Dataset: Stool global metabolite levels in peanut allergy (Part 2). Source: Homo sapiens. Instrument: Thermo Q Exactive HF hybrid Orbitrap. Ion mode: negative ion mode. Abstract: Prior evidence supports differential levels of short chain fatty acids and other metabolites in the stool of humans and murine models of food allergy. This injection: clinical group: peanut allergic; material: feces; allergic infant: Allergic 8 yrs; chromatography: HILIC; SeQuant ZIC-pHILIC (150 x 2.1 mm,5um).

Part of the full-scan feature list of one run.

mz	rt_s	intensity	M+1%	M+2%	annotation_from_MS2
174.985	5	6.8e5	-	-
89.039	5	5.7e5	-	-
89.008	5	4.1e5	-	-
207.051	5	3.7e5	-	-
130.086	8	1.2e7	3	-
116.071	8	7.5e6	3	-
111.019	8	7.1e6	1	3
91.003	8	6.7e6	-	-
176.071	8	4.5e6	4	-
101.023	8	3.5e6	1	-
100.985	8	2.5e6	-	-
121.029	8	2.5e6	4	-
125.035	8	2.4e6	3	4
96.969	8	1.6e6	-	-
144.975	8	1.5e6	-	-
161.045	8	9.8e5	4	1
84.990	8	4.4e5	-	-
131.034	8	4.4e5	-	-
135.044	8	4.4e5	-	-
164.071	8	4.1e5	-	-
98.024	8	3.7e5	-	-
131.071	8	3.2e5	-	-
128.035	8	3.2e5	-	-
124.040	8	3.2e5	-	-
94.029	8	2.9e5	-	-
98.966	8	2.9e5	-	-
85.028	8	2.8e5	-	-
80.011	8	2.3e5	-	-
88.039	9	5.7e6	1	-
87.044	9	2.1e6	2	4
84.008	9	1.4e6	-	-
101.060	9	1.4e6	1	-
102.055	9	8.6e5	-	-
73.028	9	7.4e5	-	-
143.107	9	5.0e5	-	-
114.055	9	4.8e5	-	-
115.076	9	3.1e5	-	-
157.123	10	5.5e5	10	-
89.009	12	2.7e5	-	-
233.166	20	1.7e6	-	-
106.040	46	3.0e5	-	-
219.175	91	1.2e6	-	-
166.957	102	2.7e5	-	-
146.965	108	6.0e5	-	-
93.033	110	4.1e5	-	-
228.932	115	2.6e5	-	-
188.939	125	4.7e5	1	-
166.054	143	5.4e5	3	-
94.980	148	1.5e6	0	1
100.985	148	1.1e6	-	-
122.967	151	2.7e5	-	-
144.975	152	7.3e5	-	-
465.305	160	8.0e5	24	3
91.021	163	3.0e6	2	-
453.395	163	3.4e5	27	3
280.125	163	2.6e5	-	-
339.200	165	9.4e5	15	4
325.184	167	3.0e6	15	3	C18H29O3S-
481.299	167	3.7e5	24	-
106.040	167	3.1e5	-	-
300.140	167	2.4e5	40	-
497.294	167	2.3e5	34	-
311.169	168	7.9e6	12	3	C17H27O3S-
283.264	168	5.1e6	13	1
297.153	168	3.6e6	13	3
241.117	168	1.3e6	20	-
248.125	168	9.1e5	26	-
308.138	168	6.7e5	43	-
281.163	168	5.7e5	19	-
307.130	168	3.6e5	43	-
281.336	168	2.9e5	-	-
279.148	168	2.2e5	-	-
281.249	170	7.7e7	20	1
255.233	170	1.6e7	15	1
411.184	170	3.6e5	24	-
300.122	170	3.2e5	25	-
327.254	170	3.0e5	24	-
294.104	170	2.3e5	-	-
279.233	172	3.1e7	17	-
281.333	172	6.2e5	20	-
277.218	172	4.6e5	17	-
293.212	172	4.4e5	18	-
315.127	172	3.6e5	41	-
281.165	172	3.5e5	-	-
308.119	172	3.1e5	37	-
331.192	172	2.6e5	11	-
299.259	174	2.9e7	17	1
267.152	174	9.2e6	29	-
297.244	174	6.9e6	12	-
241.217	174	3.9e6	11	-
295.228	174	2.3e6	17	-
253.217	174	1.5e6	12	-
269.212	174	1.2e6	14	-
247.136	174	8.5e5	35	-
254.189	174	3.0e5	29	-
397.205	174	3.0e5	32	-
268.149	174	2.8e5	33	-
275.194	174	2.7e5	47	-
227.201	175	4.2e6	11	-
459.239	175	2.6e6	22	4
535.310	175	9.7e5	35	-
303.196	175	6.6e5	21	-
293.176	175	3.0e5	15	-
199.170	177	1.5e7	9	-
271.228	177	1.6e6	13	-
257.176	177	9.4e5	14	-
311.223	177	9.1e5	15	-
213.186	177	5.5e5	16	-
240.173	177	4.7e5	31	-
240.128	177	4.5e5	28	-
316.135	177	3.5e5	34	-
266.189	177	2.9e5	32	-
374.278	177	2.8e5	-	-
315.254	179	1.4e6	18	-
313.239	179	1.3e6	16	-
299.202	179	9.6e5	17	-
239.165	179	7.8e5	29	-
253.181	179	5.8e5	-	-
226.112	179	5.2e5	28	-
413.200	179	4.4e5	25	-
207.104	179	4.0e5	21	-
274.141	179	3.6e5	33	-
106.040	179	3.2e5	-	-
201.104	179	2.7e5	23	-
267.134	179	2.5e5	28	-
371.259	180	4.3e5	28	-
252.173	180	3.6e5	38	-
233.120	180	2.6e5	-	-
185.154	180	2.6e5	-	-
262.186	180	2.5e5	28	-
373.275	183	1.3e6	-	-
171.139	183	1.2e6	7	-
295.156	183	4.6e5	-	-
255.133	183	4.4e5	49	-
227.120	183	4.2e5	29	-
305.176	183	3.3e5	19	-
226.157	183	2.9e5	25	-
429.195	183	2.5e5	30	-
385.168	183	2.3e5	29	-
232.077	183	2.2e5	17	-
261.115	184	1.4e6	21	-
261.178	184	6.5e5	26	-
238.157	184	3.5e5	33	-
262.123	184	2.7e5	29	-
260.171	184	2.5e5	38	-
387.254	184	2.3e5	23	-
179.091	186	1.4e6	12	-
329.233	186	1.3e6	15	-
294.148	186	2.7e5	-	-
194.096	186	2.6e5	27	-
359.190	186	2.3e5	-	-
305.107	186	2.2e5	-	-
157.123	187	1.5e6	-	-
212.142	187	6.0e5	20	-
224.142	187	2.3e5	-	-
375.291	189	1.2e6	21	-
156.115	189	1.1e6	15	-
275.149	189	1.0e6	29	-
297.114	189	7.5e5	12	-
200.096	189	7.3e5	14	-
321.207	189	5.0e5	19	-
248.170	189	4.8e5	-	-
225.149	189	3.6e5	-	-
213.104	190	3.3e6	17	-
155.107	190	6.6e5	13	-
187.088	190	4.7e5	-	-
227.122	190	4.3e5	10	-
253.108	190	4.2e5	12	-
206.096	190	3.0e5	19	-
331.249	192	2.2e6	12	-
143.107	193	7.7e5	6	-
389.270	193	6.8e5	20	-
245.936	193	2.9e5	-	-
305.118	193	2.5e5	20	18
335.198	195	4.4e5	19	-
247.163	197	1.2e6	22	-
193.088	197	6.1e5	14	-
211.145	197	4.8e5	8	24
403.270	198	1.7e6	17	-	C21H39O7-
199.088	198	7.2e5	19	-
313.108	198	6.5e5	15	-
397.213	200	3.2e5	26	-
277.156	200	2.9e5	20	-
297.171	201	1.0e7	34	-
255.124	201	1.9e6	8	-
595.350	201	1.3e6	34	7
233.102	201	3.2e5	-	-
296.164	203	1.0e7	33	-
593.335	203	4.1e6	28	-
129.091	203	2.8e6	3	-
391.286	203	1.5e6	18	4
259.182	203	3.9e5	14	-
238.108	203	3.2e5	15	-
142.099	203	2.9e5	-	-
379.212	203	2.9e5	22	-
305.187	205	7.4e6	11	-
234.110	205	1.8e6	-	-
295.156	205	9.2e5	23	-
93.034	205	4.2e5	-	-
487.343	205	3.6e5	33	-
180.081	205	3.5e5	25	-
234.155	205	2.9e5	-	-
343.046	205	2.9e5	-	-
591.319	205	2.8e5	39	-
229.144	205	2.7e5	-	-
269.112	205	2.5e5	34	-
199.076	207	1.0e7	12	-
243.171	207	1.4e6	9	-
164.978	207	5.7e5	-	-
186.080	207	5.6e5	-	-
214.610	207	3.8e5	-	-
303.171	207	3.5e5	-	-
232.119	207	2.3e5	-	-
163.105	208	1.6e6	15	-
211.134	208	4.5e5	-	-
182.045	210	1.3e7	4	-
373.072	210	8.2e5	45	-
199.097	210	5.1e5	-	-
234.611	210	3.5e5	-	-
303.217	210	2.6e5	-	-
115.075	212	1.7e7	4	-
500.281	212	1.7e7	28	3
319.166	212	4.8e6	15	5	C17H23N2O4-
113.006	212	4.1e6	-	-
235.117	212	4.0e6	17	-
285.113	212	2.0e6	14	-
164.112	212	1.4e6	17	-
343.212	212	1.1e6	15	-
337.177	212	1.1e6	-	-
273.171	212	1.0e6	16	-
305.169	212	9.4e5	36	-
327.218	212	9.0e5	10	-
345.228	212	8.4e5	26	-
241.144	212	8.2e5	-	-
220.139	212	8.1e5	32	-
197.081	212	7.4e5	-	-
317.151	212	7.2e5	-	-
304.161	212	6.6e5	-	-
329.233	212	5.9e5	-	-
129.055	212	5.8e5	-	-
198.126	212	5.7e5	14	-
197.118	212	5.2e5	-	-
347.243	212	5.1e5	-	-
203.128	212	4.9e5	-	-
407.280	212	4.9e5	41	-
233.147	212	4.9e5	-	-
330.203	212	4.7e5	-	-
464.301	212	4.7e5	-	-
269.176	212	4.7e5	20	-
227.154	212	4.6e5	16	-
225.113	212	4.5e5	-	-
246.155	212	4.4e5	-	-
329.160	212	4.2e5	-	-
441.286	212	4.1e5	-	-
271.155	212	4.1e5	-	-
257.130	212	3.9e5	-	-
192.080	212	3.9e5	-	-
283.146	212	3.6e5	23	-
491.286	212	3.5e5	-	-
210.125	212	3.3e5	-	-
401.232	212	3.2e5	-	-
162.096	212	3.2e5	-	-
303.153	212	3.2e5	-	-
239.129	212	3.1e5	-	-
177.120	212	3.0e5	-	-
208.128	212	3.0e5	-	-
173.072	212	2.8e5	-	-
359.207	212	2.8e5	-	-
196.093	212	2.8e5	-	-
232.059	212	2.7e5	-	-
471.242	212	2.7e5	-	-
256.155	212	2.7e5	-	-
199.134	212	2.7e5	-	-
171.102	212	2.7e5	-	-
205.115	212	2.7e5	-	-
267.124	212	2.6e5	-	-
112.700	212	2.5e5	-	-
240.074	212	2.4e5	-	-
232.139	212	2.3e5	-	-
301.138	212	2.3e5	-	-
257.139	212	2.3e5	-	-
169.104	212	2.3e5	-	-
218.123	212	2.2e5	-	-
195.086	212	2.2e5	-	-
609.329	212	2.2e5	-	-
221.101	212	2.2e5	-	-
195.102	212	2.2e5	-	-
112.985	214	5.0e8	2	-
149.060	214	4.8e7	5	-
174.985	214	1.4e7	2	-
226.978	214	4.8e6	-	-
227.128	214	4.7e6	9	-
250.157	214	1.4e6	42	-
466.292	214	1.2e6	21	-
321.182	214	1.1e6	6	-
229.155	214	9.9e5	8	-
128.083	214	7.5e5	-	-
255.160	214	6.6e5	17	-
243.115	214	6.6e5	-	-
209.081	214	6.3e5	-	-
254.103	214	6.2e5	-	-
202.128	214	5.0e5	-	-
283.154	214	4.8e5	-	-
185.117	214	4.6e5	-	-
242.107	214	4.2e5	-	-
271.191	214	4.2e5	-	-
232.642	214	4.1e5	-	-
257.175	214	4.0e5	-	-
129.055	214	3.9e5	-	-
307.166	214	3.9e5	-	-
405.264	214	3.8e5	42	-
178.442	214	3.7e5	-	-
241.098	214	3.7e5	-	-
172.097	214	3.6e5	-	-
169.770	214	3.5e5	40	-
611.345	214	3.5e5	-	-
305.150	214	3.5e5	-	-
299.186	214	3.4e5	-	-
275.186	214	3.4e5	-	-
211.097	214	3.3e5	-	-
179.073	214	3.2e5	-	-
219.131	214	3.1e5	-	-
300.193	214	3.1e5	-	-
325.202	214	3.1e5	-	-
565.323	214	3.0e5	-	-
184.097	214	3.0e5	-	-
113.270	214	2.8e5	-	-
371.244	214	2.6e5	-	-
307.103	214	2.6e5	-	-
341.197	214	2.6e5	-	-
319.130	214	2.5e5	-	-
301.202	214	2.5e5	-	-
183.120	214	2.4e5	-	-
381.228	214	2.3e5	-	-
254.072	214	2.2e5	-	-
68.995	215	1.5e7	-	-
323.161	215	1.2e6	21	-
251.129	215	3.3e5	-	-
113.006	217	4.3e6	-	-
193.087	217	1.3e6	9	-
127.076	217	4.5e5	-	-
501.321	217	4.2e5	41	-
112.963	219	4.9e6	2	-
329.103	219	1.1e6	24	-
146.024	219	9.8e5	10	-
144.975	219	2.3e5	-	-
134.006	221	1.0e6	6	-
238.121	221	3.0e5	26	-
130.086	221	2.8e5	-	-
150.097	221	2.4e5	-	-
187.061	222	3.3e5	-	-
172.110	224	5.2e5	25	-
132.045	226	4.1e6	5	-
101.078	228	4.9e5	-	-
299.150	228	2.3e5	19	-
166.054	228	2.3e5	-	-
121.029	230	2.6e6	2	-
227.035	230	9.5e5	10	-
150.001	233	3.1e6	4	-
172.110	233	7.5e5	-	-
131.071	233	6.0e5	5	-
185.038	233	2.3e5	-	-
173.081	234	8.7e5	9	-
161.986	234	5.7e5	-	-
165.978	235	3.0e6	4	4
161.081	237	2.2e5	-	-
269.067	238	9.6e5	10	-
101.079	241	6.5e5	-	-
101.041	243	1.0e6	-	-
101.078	244	9.9e5	-	-
101.078	250	1.0e6	-	-
135.044	253	5.9e6	4	-
397.004	255	3.0e6	11	25
458.003	255	7.5e5	13	87
396.010	255	2.9e5	-	-
91.054	256	3.8e6	4	-
144.975	256	2.5e5	-	-
101.060	258	8.1e7	6	-
395.007	258	3.1e6	-	-
158.082	258	2.5e5	-	-
166.054	259	2.6e5	-	-
101.042	265	8.9e5	6	-
188.035	265	3.7e5	-	-
101.078	266	9.3e5	-	-
198.077	267	2.4e5	-	-
175.061	269	2.3e5	-	-
121.029	271	5.1e5	7	-
101.041	274	7.7e5	-	-
101.078	274	5.0e5	-	-
113.035	276	2.5e5	-	-
114.935	278	4.9e5	-	-
315.124	279	4.8e5	-	-
101.078	279	2.4e5	-	-
101.078	280	3.9e5	-	-
101.042	280	2.7e5	-	-
144.975	280	2.6e5	-	-
100.985	284	4.8e5	-	-
101.041	284	3.2e5	-	-
188.071	285	7.3e5	5	-
117.055	287	8.5e5	-	-
